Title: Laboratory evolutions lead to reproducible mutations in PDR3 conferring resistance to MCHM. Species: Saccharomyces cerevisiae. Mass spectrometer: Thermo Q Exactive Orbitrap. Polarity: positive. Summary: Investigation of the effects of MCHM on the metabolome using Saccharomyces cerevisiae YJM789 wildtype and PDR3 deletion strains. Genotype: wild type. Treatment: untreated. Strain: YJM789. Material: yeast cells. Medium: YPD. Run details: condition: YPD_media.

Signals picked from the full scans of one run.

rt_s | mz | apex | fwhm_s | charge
290 | 140.144 | 8.1e4 | 19 | -
290 | 137.082 | 7.6e4 | 34 | -
290 | 595.361 | 6.9e4 | 6 | -
290 | 289.238 | 6.9e4 | 10 | -
290 | 441.189 | 6.9e4 | 7 | -
290 | 541.278 | 6.7e4 | 6 | -
290 | 244.227 | 6.5e4 | 18 | -
290 | 404.337 | 6.4e4 | 20 | -
290 | 119.061 | 6.1e4 | 15 | -
290 | 356.192 | 5.6e4 | 6 | -
291 | 364.305 | 7.3e4 | 37 | -
291 | 384.347 | 7.2e4 | 5 | -
291 | 130.123 | 6.0e4 | 7 | -
292 | 211.133 | 8.3e4 | 21 | -
294 | 148.994 | 5.9e4 | 6 | -
294 | 117.066 | 5.8e4 | 8 | -
295 | 144.988 | 7.7e4 | 5 | -
295 | 604.333 | 7.6e4 | 6 | -
295 | 430.280 | 7.1e4 | 6 | -
295 | 420.296 | 6.1e4 | 5 | -
295 | 231.252 | 5.4e4 | 4 | -
296 | 534.327 | 4.8e4 | 6 | -
